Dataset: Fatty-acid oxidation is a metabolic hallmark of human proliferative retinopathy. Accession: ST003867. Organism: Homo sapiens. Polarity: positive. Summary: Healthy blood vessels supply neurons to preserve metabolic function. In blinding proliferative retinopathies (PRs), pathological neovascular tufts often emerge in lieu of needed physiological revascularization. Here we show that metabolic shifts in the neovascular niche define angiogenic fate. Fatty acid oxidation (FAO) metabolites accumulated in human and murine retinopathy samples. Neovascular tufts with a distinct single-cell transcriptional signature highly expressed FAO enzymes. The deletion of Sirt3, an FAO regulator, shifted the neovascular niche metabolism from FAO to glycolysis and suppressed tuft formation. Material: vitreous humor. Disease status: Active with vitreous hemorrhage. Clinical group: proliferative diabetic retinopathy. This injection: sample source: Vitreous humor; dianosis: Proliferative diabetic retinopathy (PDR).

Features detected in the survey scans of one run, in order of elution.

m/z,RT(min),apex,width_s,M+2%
222.097,5.48,5.6e5,7,-
342.140,5.48,2.8e5,2,-
267.155,5.48,2.0e5,7,-
768.554,5.48,1.8e5,3,-
168.065,5.48,1.5e5,13,-
445.120,5.48,1.2e5,104,-
174.039,5.48,5.2e5,5,-
138.055,5.48,4.6e5,12,-
86.060,5.48,1.9e5,6,-
145.097,5.48,1.5e5,4,-
106.050,5.48,1.0e5,10,-
184.985,5.49,2.6e5,9,-
740.523,5.50,1.9e5,3,-
141.102,5.50,1.2e5,5,-
77.039,5.50,1.1e5,4,-
216.069,5.51,5.9e5,4,-
124.076,5.51,3.1e5,5,-
330.139,5.51,2.3e5,10,-
214.084,5.51,2.2e5,11,-
153.078,5.51,2.1e5,4,-
295.102,5.51,1.9e5,9,-
138.995,5.52,1.6e6,3,-
113.964,5.52,1.5e6,2,-
159.969,5.52,1.1e6,3,-
154.990,5.52,9.1e5,3,-
131.930,5.52,7.5e5,3,-
180.990,5.52,7.1e5,3,-
174.953,5.52,6.9e5,3,-
97.969,5.52,4.8e5,3,-
139.963,5.52,4.6e5,3,-
139.988,5.52,4.6e5,3,-
111.020,5.52,3.7e5,3,-
287.889,5.52,3.5e5,4,-
89.507,5.52,3.3e5,3,-
140.962,5.52,2.7e5,3,-
140.996,5.52,2.6e5,3,-
97.514,5.52,2.5e5,3,-
272.982,5.52,2.2e5,9,-
112.018,5.52,2.0e5,3,-
133.927,5.52,1.9e5,3,-
328.915,5.52,1.8e5,3,-
109.022,5.52,1.8e5,4,-
142.959,5.52,1.7e5,3,-
174.957,5.52,1.6e5,4,-
283.011,5.52,1.5e5,8,-
145.954,5.52,1.3e5,3,-
99.512,5.52,1.3e5,3,-
109.522,5.52,1.1e5,4,-
278.032,5.52,1.0e5,10,-
186.981,5.53,3.0e5,3,-
224.012,5.53,2.1e5,3,-
342.139,5.54,5.9e5,2,-
162.076,5.54,5.6e5,2,-
181.988,5.54,3.2e5,3,64
213.983,5.54,2.7e5,4,-
180.087,5.54,1.6e5,3,-
527.849,5.54,1.4e5,4,-
486.823,5.54,1.1e5,2,-
376.267,5.55,1.3e5,15,-
173.128,5.55,1.1e5,4,-
288.108,5.55,2.5e5,5,-
139.042,5.55,1.5e5,5,-
527.403,5.55,1.2e5,4,-
718.538,5.56,2.6e5,3,-
351.069,5.56,2.1e5,8,-
77.039,5.56,1.0e5,3,-
83.060,5.57,1.7e6,50,-
203.035,5.59,3.0e5,5,-
136.062,5.59,1.7e5,5,-
98.512,5.60,1.7e6,2,-
172.956,5.60,1.3e6,2,-
138.995,5.60,1.2e6,2,-
308.051,5.60,1.1e6,3,33
113.964,5.60,1.1e6,2,-
159.969,5.60,7.6e5,2,-
154.990,5.60,6.9e5,2,-
180.990,5.60,5.3e5,2,-
131.930,5.60,4.4e5,2,-
174.953,5.60,4.2e5,2,-
139.988,5.60,3.8e5,2,-
139.963,5.60,3.5e5,2,-
97.969,5.60,2.9e5,2,-
181.988,5.60,2.8e5,2,-
186.981,5.60,2.6e5,2,-
143.959,5.60,2.2e5,2,-
111.020,5.60,2.0e5,3,-
140.962,5.60,1.8e5,2,-
163.042,5.60,1.6e5,5,-
142.962,5.60,1.5e5,3,-
181.053,5.61,4.2e5,5,-
158.096,5.61,2.3e5,5,-
513.387,5.61,1.1e5,7,-
263.110,5.61,1.1e5,6,-
326.378,5.63,3.4e5,4,-
327.201,5.65,2.2e5,8,-
214.084,5.65,2.1e5,25,-
367.238,5.67,6.1e5,3,-
344.228,5.67,5.0e5,7,-
360.362,5.67,2.4e5,5,-
172.956,5.68,1.4e6,2,-
